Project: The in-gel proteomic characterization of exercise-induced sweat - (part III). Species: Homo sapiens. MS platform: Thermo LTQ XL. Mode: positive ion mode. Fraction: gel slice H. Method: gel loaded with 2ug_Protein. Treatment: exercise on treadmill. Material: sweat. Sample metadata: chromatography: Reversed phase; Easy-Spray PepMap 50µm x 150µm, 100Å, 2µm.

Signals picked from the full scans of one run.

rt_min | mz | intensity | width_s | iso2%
25.08 | 761.427 | 1.7e4 | 100 | -
25.08 | 444.280 | 1.6e4 | 62 | -
25.08 | 1054.099 | 1.5e4 | 62 | -
25.08 | 658.059 | 1.2e4 | 47 | -
25.08 | 430.264 | 9.1e3 | 220 | -
25.08 | 609.831 | 6.8e3 | 69 | -
25.21 | 766.894 | 1.7e4 | 77 | -
25.21 | 852.880 | 1.5e4 | 47 | -
25.21 | 515.759 | 7.5e3 | 62 | -
25.21 | 675.410 | 7.2e3 | 190 | -
25.21 | 389.238 | 5.8e3 | 54 | -
25.34 | 620.275 | 1.6e4 | 115 | -
25.34 | 406.889 | 9.3e3 | 161 | -
25.48 | 777.008 | 2.1e4 | 77 | -
25.48 | 380.212 | 1.2e4 | 168 | -
25.48 | 867.421 | 1.1e4 | 152 | -
25.48 | 1054.435 | 1.1e4 | 62 | -
25.48 | 655.971 | 9.0e3 | 77 | -
25.60 | 906.372 | 1.8e4 | 214 | -
25.60 | 819.868 | 1.0e4 | 100 | -
25.60 | 1158.001 | 8.2e3 | 84 | -
25.60 | 445.311 | 7.4e3 | 92 | -
25.73 | 595.036 | 3.0e4 | 114 | -
25.73 | 1021.438 | 2.1e4 | 38 | -
25.73 | 604.917 | 1.8e4 | 229 | -
25.73 | 617.803 | 1.4e4 | 137 | -
25.73 | 524.287 | 1.1e4 | 138 | -
25.73 | 1047.568 | 8.0e3 | 175 | -
25.73 | 588.094 | 7.6e3 | 68 | -
25.86 | 882.441 | 2.9e4 | 159 | -
25.86 | 1021.187 | 2.9e4 | 30 | -
25.86 | 677.389 | 2.5e4 | 273 | -
25.86 | 489.276 | 1.1e4 | 123 | -
25.86 | 515.257 | 1.1e4 | 115 | -
25.86 | 401.213 | 9.6e3 | 45 | -
25.86 | 629.379 | 7.4e3 | 61 | -
25.98 | 518.753 | 1.5e4 | 91 | -
25.98 | 914.896 | 1.5e4 | 83 | -
25.98 | 566.302 | 1.2e4 | 53 | -
25.98 | 369.231 | 6.5e3 | 91 | -
26.11 | 523.786 | 3.4e4 | 137 | -
26.11 | 379.710 | 3.1e4 | 160 | -
26.11 | 895.631 | 2.4e4 | 31 | -
26.11 | 573.053 | 2.0e4 | 129 | -
26.11 | 874.497 | 1.7e4 | 113 | -
26.11 | 585.575 | 1.4e4 | 98 | -
26.11 | 713.428 | 1.0e4 | 228 | -
26.11 | 618.304 | 1.0e4 | 53 | -
26.11 | 907.431 | 9.9e3 | 168 | -
26.11 | 1159.004 | 9.7e3 | 115 | -
26.11 | 586.244 | 7.7e3 | 68 | -
26.24 | 688.385 | 2.5e4 | 76 | -
26.24 | 828.470 | 2.1e4 | 30 | -
26.24 | 534.275 | 2.0e4 | 60 | -
26.24 | 561.807 | 1.3e4 | 122 | -
26.24 | 679.639 | 1.1e4 | 115 | -
26.24 | 714.332 | 1.0e4 | 77 | -
26.37 | 1379.884 | 2.3e4 | 37 | -
26.37 | 906.873 | 1.9e4 | 191 | -
26.37 | 753.869 | 1.9e4 | 30 | -
26.37 | 1068.483 | 1.6e4 | 91 | -
26.37 | 423.728 | 1.0e4 | 68 | -
26.37 | 581.633 | 6.8e3 | 45 | -
26.49 | 864.138 | 2.9e4 | 30 | -
26.49 | 721.038 | 2.9e4 | 22 | -
26.49 | 685.434 | 9.7e3 | 53 | -
26.61 | 863.888 | 2.2e4 | 61 | -
26.61 | 571.810 | 2.1e4 | 76 | -
26.61 | 587.295 | 1.9e4 | 68 | -
26.61 | 877.860 | 1.6e4 | 189 | -
26.61 | 662.322 | 9.5e3 | 60 | -
26.61 | 785.871 | 9.0e3 | 53 | -
26.61 | 850.465 | 8.8e3 | 98 | -
26.61 | 519.740 | 7.5e3 | 53 | -
26.74 | 650.639 | 2.5e4 | 60 | -
26.74 | 974.954 | 2.0e4 | 60 | -
26.74 | 663.838 | 1.0e4 | 121 | -
26.74 | 883.445 | 9.8e3 | 60 | -
26.74 | 1069.485 | 9.3e3 | 121 | -
26.86 | 887.473 | 1.3e4 | 243 | -
26.86 | 605.252 | 1.2e4 | 38 | -
26.86 | 949.454 | 1.1e4 | 68 | -
26.86 | 523.255 | 1.0e4 | 84 | -
26.86 | 867.893 | 1.0e4 | 68 | -
26.99 | 1183.987 | 1.7e4 | 144 | -
26.99 | 878.362 | 1.4e4 | 106 | -
26.99 | 534.776 | 9.0e3 | 53 | -
27.12 | 652.311 | 1.9e4 | 68 | -
27.12 | 783.410 | 1.7e4 | 61 | -
27.12 | 605.350 | 1.3e4 | 159 | -
27.12 | 680.853 | 1.3e4 | 68 | -
27.12 | 747.402 | 9.0e3 | 114 | -
27.12 | 654.318 | 9.0e3 | 91 | -
27.12 | 515.748 | 8.3e3 | 60 | -
27.24 | 566.277 | 1.5e4 | 76 | -
27.24 | 1128.538 | 6.9e3 | 45 | -
27.37 | 650.305 | 2.7e4 | 76 | -
27.37 | 717.350 | 9.3e3 | 53 | -
27.37 | 430.228 | 7.4e3 | 98 | -
27.49 | 499.236 | 3.0e4 | 53 | -
27.49 | 810.408 | 2.6e4 | 68 | -
27.49 | 979.433 | 2.5e4 | 53 | -
27.49 | 678.779 | 1.6e4 | 53 | -
27.49 | 1183.484 | 1.4e4 | 183 | -
27.49 | 571.285 | 1.1e4 | 266 | -
27.62 | 553.369 | 2.5e4 | 53 | -
27.62 | 799.879 | 2.0e4 | 68 | -
27.62 | 458.202 | 2.0e4 | 84 | -
27.62 | 441.175 | 1.8e4 | 136 | -
27.62 | 1110.514 | 1.1e4 | 106 | -
27.62 | 357.249 | 7.2e3 | 46 | -
27.62 | 432.884 | 6.1e3 | 91 | -
27.62 | 838.403 | 6.0e3 | 46 | -
27.75 | 732.360 | 3.1e4 | 46 | -
27.75 | 547.245 | 1.6e4 | 38 | -
27.75 | 893.856 | 1.3e4 | 76 | -
27.75 | 564.773 | 1.2e4 | 121 | -
27.75 | 554.258 | 6.8e3 | 46 | -
27.88 | 778.693 | 2.1e4 | 38 | -
27.88 | 716.847 | 1.1e4 | 137 | -
27.88 | 529.295 | 9.2e3 | 113 | -
27.88 | 837.418 | 7.2e3 | 91 | -
28.01 | 974.931 | 3.1e4 | 76 | -
28.01 | 1391.919 | 1.5e4 | 30 | -
28.01 | 803.462 | 1.4e4 | 61 | -
28.01 | 720.869 | 1.3e4 | 75 | -
28.13 | 1236.322 | 1.6e4 | 45 | -
28.13 | 661.344 | 1.3e4 | 68 | -
28.13 | 539.292 | 1.2e4 | 226 | -
28.13 | 739.332 | 1.1e4 | 98 | -
28.13 | 985.518 | 1.1e4 | 105 | -
28.13 | 761.427 | 7.5e3 | 46 | -
28.13 | 793.382 | 6.8e3 | 84 | -
28.26 | 685.753 | 1.5e4 | 53 | -
28.26 | 1220.317 | 1.3e4 | 60 | -
28.26 | 445.312 | 1.0e4 | 229 | -
28.26 | 778.525 | 8.9e3 | 46 | -
28.38 | 612.369 | 1.4e4 | 45 | -
28.38 | 584.048 | 1.3e4 | 60 | -
28.38 | 1253.029 | 1.3e4 | 38 | -
28.38 | 802.428 | 1.0e4 | 52 | -
28.38 | 691.827 | 9.7e3 | 151 | -
28.51 | 959.479 | 2.1e4 | 30 | -
28.63 | 741.374 | 3.3e4 | 29 | -
28.63 | 713.377 | 3.1e4 | 52 | -
28.63 | 358.160 | 2.6e4 | 29 | -
28.63 | 481.255 | 2.5e4 | 37 | -
28.63 | 414.707 | 2.0e4 | 29 | -
28.63 | 858.415 | 2.0e4 | 37 | -
28.63 | 564.268 | 1.8e4 | 29 | -
28.63 | 396.223 | 1.5e4 | 29 | -
28.63 | 996.455 | 1.3e4 | 37 | -
28.63 | 1006.452 | 1.2e4 | 37 | -
28.63 | 894.356 | 9.8e3 | 91 | -
28.63 | 357.194 | 9.2e3 | 37 | -
28.63 | 600.333 | 7.9e3 | 90 | -
28.76 | 602.321 | 3.0e4 | 37 | -
28.76 | 427.301 | 2.5e4 | 322 | -
28.76 | 619.985 | 2.1e4 | 22 | -
28.76 | 518.269 | 1.6e4 | 30 | -
28.76 | 600.295 | 9.5e3 | 29 | -
28.88 | 670.009 | 2.2e4 | 37 | -
28.88 | 526.724 | 1.2e4 | 60 | -
28.88 | 775.366 | 8.4e3 | 69 | -
29.00 | 528.189 | 5.6e3 | 61 | -
29.13 | 416.035 | 1.2e4 | 123 | -
29.13 | 782.380 | 9.7e3 | 83 | -
29.25 | 1281.837 | 3.2e4 | 68 | -
29.25 | 1282.036 | 2.9e4 | 62 | -
29.25 | 1266.035 | 2.4e4 | 31 | -
29.25 | 1424.262 | 1.8e4 | 46 | -
29.25 | 1165.581 | 1.6e4 | 54 | -
29.25 | 1406.258 | 1.6e4 | 69 | -
29.25 | 1425.934 | 1.4e4 | 53 | -
29.25 | 1150.756 | 1.3e4 | 53 | -
29.25 | 1019.491 | 1.1e4 | 93 | -
29.38 | 1249.430 | 2.6e4 | 46 | -
29.38 | 1265.931 | 2.4e4 | 84 | -
29.38 | 1265.733 | 2.2e4 | 54 | -
29.38 | 603.295 | 2.1e4 | 70 | -
29.38 | 1424.043 | 2.1e4 | 31 | -
29.38 | 1424.374 | 1.9e4 | 38 | -
29.38 | 1406.146 | 1.9e4 | 129 | -
29.38 | 1265.331 | 1.8e4 | 62 | -
29.38 | 1424.596 | 1.4e4 | 77 | -
29.38 | 418.994 | 8.2e3 | 199 | -
29.51 | 1265.631 | 2.7e4 | 38 | -
29.51 | 747.858 | 2.2e4 | 77 | -
29.51 | 699.400 | 2.0e4 | 39 | -
29.51 | 1281.633 | 2.0e4 | 61 | -
29.51 | 1406.368 | 1.9e4 | 68 | -
29.51 | 1340.056 | 1.9e4 | 93 | -
29.51 | 1267.433 | 1.4e4 | 38 | -
29.51 | 846.470 | 1.3e4 | 63 | -
29.51 | 1283.939 | 9.9e3 | 53 | -
29.64 | 1249.727 | 2.0e4 | 39 | -
29.64 | 1265.534 | 1.7e4 | 69 | -
29.64 | 584.904 | 1.4e4 | 101 | -
29.64 | 1174.572 | 9.9e3 | 62 | -
29.77 | 428.718 | 2.3e4 | 131 | -
